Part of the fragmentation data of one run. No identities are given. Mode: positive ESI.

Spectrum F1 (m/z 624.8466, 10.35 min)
strong (>30%): 622.031 226.948 216.923
medium (5-30%): 623.028 622.944 621.930 540.001 477.988 475.986 455.982 421.226 415.949 393.977 351.953 340.363 311.293 294.937 291.949 270.973 218.920 200.948 158.961
weak (<5%): 622.848 558.006 541.013 457.983 418.987 391.972 354.955 354.889 289.942 284.957 284.919 269.994 243.942 176.072

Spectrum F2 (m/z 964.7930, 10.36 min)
strong (>30%): 226.950
medium (5-30%): 692.866 692.819 624.862 556.856 490.870 488.875 430.901 422.882 420.894 406.921 393.021 380.961 379.913 362.923 354.883 352.895 352.824 294.951 294.927 270.985 226.902 216.921 216.882 200.955 158.967

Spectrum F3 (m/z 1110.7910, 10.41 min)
strong (>30%): 498.897 430.912 362.922 226.949
medium (5-30%): 838.852 836.669 725.567 702.883 702.834 634.875 591.493 566.898 566.853 515.136 499.911 459.117 437.191 431.924 430.848 430.809 422.878 420.888 404.916 336.926 312.054 298.975 294.937 270.980 243.948 216.918 200.944 190.921 174.980 158.965 158.949 120.983

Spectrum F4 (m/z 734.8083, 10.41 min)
strong (>30%): 226.949
medium (5-30%): 430.919 394.887 362.928 294.940 270.980 200.951 176.062 158.960
weak (<5%): 556.871 324.899 294.894 270.943 228.956 226.882 203.029 134.990

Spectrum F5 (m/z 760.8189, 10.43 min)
strong (>30%): 226.948 216.919
medium (5-30%): 757.410 625.013 420.899 362.922 354.890 353.905 352.889 294.932 284.994 284.965 270.970 227.948 218.912 218.886 200.945 184.069 158.963
weak (<5%): 632.555 285.981 217.001

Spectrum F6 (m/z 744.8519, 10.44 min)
strong (>30%): 200.951
medium (5-30%): 679.588 678.598 678.561 404.906 336.931 336.910 270.972 226.948 201.937 158.955 134.998
weak (<5%): 474.966 474.934 472.904 430.922 362.920 336.857 316.067 294.931 272.978

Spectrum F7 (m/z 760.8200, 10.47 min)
strong (>30%): 226.949 216.920
medium (5-30%): 420.881 362.914 354.886 352.892 294.939 218.919 216.890 200.949 184.071 158.962
weak (<5%): 362.879 336.926 284.962 280.932 270.985 226.877 182.077

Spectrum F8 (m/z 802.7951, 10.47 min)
strong (>30%): 226.949 158.960
medium (5-30%): 464.913 430.924 430.866 404.894 394.915 362.924 362.895 362.858 336.926 294.943 270.979 268.949 260.927 227.956 200.952 192.918
weak (<5%): 745.467 678.576 615.827 522.836 328.905 260.901 202.983 134.968

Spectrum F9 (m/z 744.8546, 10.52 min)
strong (>30%): 200.949
medium (5-30%): 679.603 678.596 678.521 474.922 406.952 404.912 336.928 336.890 270.973 268.936 265.957 226.948 216.925 158.963 135.000
weak (<5%): 182.999

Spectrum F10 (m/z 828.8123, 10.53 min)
strong (>30%): 226.950 216.920
medium (5-30%): 725.448 615.812 488.876 430.913 422.921 422.877 420.880 406.943 362.930 362.874 354.892 353.908 352.897 336.930 294.934 284.910 270.982 243.947 227.950 218.925 200.951 158.950 135.004
weak (<5%): 288.990 269.001 168.975

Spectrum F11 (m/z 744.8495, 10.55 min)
strong (>30%): 270.976 226.950 200.951
medium (5-30%): 679.611 678.603 674.633 673.582 472.871 430.918 404.909 336.921 268.937 201.953 158.965 135.000
weak (<5%): 700.565 680.574 679.419 678.473 673.487 653.884 473.066 472.905 407.169 404.950 377.235 265.961 242.938 216.901 202.972 162.046

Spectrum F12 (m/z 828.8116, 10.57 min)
strong (>30%): 226.951 216.921
medium (5-30%): 556.850 498.902 422.876 420.894 362.919 362.887 354.888 352.893 336.927 336.882 324.891 294.916 284.911 218.906 200.946 158.960
weak (<5%): 430.912 421.861 404.917 270.979 269.976 227.951 162.049 148.895

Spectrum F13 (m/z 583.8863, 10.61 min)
strong (>30%): 244.979 226.950 176.063 158.961
medium (5-30%): 378.997 252.955 243.936 243.842 242.920 226.925 174.991

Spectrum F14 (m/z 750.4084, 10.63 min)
strong (>30%): 711.385 710.385 709.383
medium (5-30%): 713.390 712.388 709.272 616.551 226.950 216.922 158.955
weak (<5%): 712.298 710.249 709.196 709.081 693.371 679.618 678.603 617.559 352.905 329.231 270.986 200.956 184.070 135.000

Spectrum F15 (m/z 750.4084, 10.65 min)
strong (>30%): 711.382 710.389 709.381
medium (5-30%): 750.406 712.385 616.570 270.978 226.948 200.947 158.964 134.998
weak (<5%): 713.416 712.233 711.242 711.130 710.487 710.277 710.241 710.122 709.225 709.135 696.346 695.359 695.285 693.364 679.610 678.614 653.336 489.881 413.260 338.957 227.946 216.930 216.912 176.066 137.012

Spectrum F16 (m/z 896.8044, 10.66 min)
strong (>30%): 226.952
medium (5-30%): 608.879 488.873 472.908 430.910 422.881 420.893 362.930 354.902 352.884 336.942 294.944 270.957 227.953 218.924 216.918 158.962
weak (<5%): 725.550 714.500 641.070 556.884 402.870 284.904 227.035

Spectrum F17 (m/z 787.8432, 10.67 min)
strong (>30%): 226.952
medium (5-30%): 669.515 666.861 586.056 447.901 430.905 420.898 406.954 404.909 378.913 362.932 336.925 312.049 311.935 311.892 310.951 270.977 244.978 243.935 227.965 226.904 216.925 200.954 184.071 158.964 135.000 134.977
weak (<5%): 535.960 216.951

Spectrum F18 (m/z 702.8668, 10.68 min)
strong (>30%): 226.950
medium (5-30%): 362.918 184.072 158.962
weak (<5%): 430.913 294.938 227.948 200.945

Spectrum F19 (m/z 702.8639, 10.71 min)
strong (>30%): 226.950
medium (5-30%): 362.921 184.069 158.962
weak (<5%): 294.936 228.954 227.951

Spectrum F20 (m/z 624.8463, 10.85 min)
strong (>30%): 622.030 226.949
medium (5-30%): 623.031 558.011 540.008 477.972 393.982 311.295 270.976 218.915 216.920 200.954 158.962 149.014
weak (<5%): 622.149 621.880 621.611 559.017 475.987 434.964 415.984 354.889 352.910 351.938 340.356 331.937 316.938 294.946 290.929 287.947 259.131 217.089 148.979

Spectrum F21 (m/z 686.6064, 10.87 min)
strong (>30%): 686.598
medium (5-30%): 685.031 620.529 620.475 619.531 619.439 362.905 226.951 200.953 158.957 134.999
weak (<5%): 625.410 430.915 326.893 172.034

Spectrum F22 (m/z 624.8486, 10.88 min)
strong (>30%): 622.031 226.950
medium (5-30%): 623.035 621.956 621.913 558.014 539.993 477.970 456.000 413.983 351.969 311.287 218.920 216.922 200.955 158.965
weak (<5%): 476.001 413.957 393.961 352.908 340.356 329.950 311.310 286.993 269.930 134.020

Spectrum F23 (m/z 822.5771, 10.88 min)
strong (>30%): 687.614 686.604 226.952
medium (5-30%): 690.630 688.591 430.913 362.928 281.001 270.974 174.950 166.931 158.964
weak (<5%): 693.624 688.433 686.464 685.442 437.163 327.212 216.914

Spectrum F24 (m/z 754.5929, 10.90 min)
strong (>30%): 687.606 686.604 226.951
medium (5-30%): 712.377 711.375 710.368 709.411 708.593 690.620 689.630 688.614 688.555 687.510 686.529 620.495 619.509 270.971 243.935
weak (<5%): 430.908 216.920 158.949

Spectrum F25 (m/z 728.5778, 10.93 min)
strong (>30%): 662.588 661.590 660.594 660.532
medium (5-30%): 687.440 686.430 685.427 685.326 683.576 682.568 663.593 662.500 661.468 660.465 543.511 542.492 542.430 447.916 226.951 158.968 150.963 146.988 135.005
weak (<5%): 343.211 284.967

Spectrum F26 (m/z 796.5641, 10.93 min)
strong (>30%): 661.587 660.597
medium (5-30%): 667.510 663.607 662.598 660.470 542.482 354.907 324.008 270.975 226.947 226.893 158.966
weak (<5%): 754.327 661.424 441.346 343.025 162.005 135.004 120.988

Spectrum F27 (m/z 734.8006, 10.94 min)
strong (>30%): 226.949
medium (5-30%): 664.621 663.610 662.616 662.581 430.916 362.915 294.940 271.983 270.957 227.949 200.958 158.958
weak (<5%): 336.953 329.241 294.916

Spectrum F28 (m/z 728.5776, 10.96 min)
strong (>30%): 662.599 661.588 660.587
medium (5-30%): 687.415 687.359 686.430 685.436 667.502 663.622 663.590 663.537 661.529 660.489 660.431 543.482 542.501 542.467 392.162 243.943 226.946 158.961
weak (<5%): 682.578 666.483 362.921 322.975 304.106 280.967 270.975 216.913

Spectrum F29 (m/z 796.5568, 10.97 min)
strong (>30%): 662.603 661.584 660.584 226.951
medium (5-30%): 663.612 662.540 661.508 660.484 362.906 352.895 294.938 270.974 252.900 158.965
weak (<5%): 390.972 298.028 254.995

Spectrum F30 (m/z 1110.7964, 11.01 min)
strong (>30%): 566.890 430.918 362.922 226.951
medium (5-30%): 906.996 838.796 770.837 702.862 702.806 692.805 686.629 636.883 634.884 634.827 499.904 498.900 474.933 431.917 430.850 430.748 404.879 363.928 294.934 270.974 228.951 200.945 135.002
weak (<5%): 802.818 768.868 660.594 599.185 563.415 379.836 337.869

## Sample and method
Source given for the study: animalia
Acquired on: maXis
Preparation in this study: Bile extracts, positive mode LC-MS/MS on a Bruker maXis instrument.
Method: positive mode LC-MS/MS, maXis
Material: bile
Dataset: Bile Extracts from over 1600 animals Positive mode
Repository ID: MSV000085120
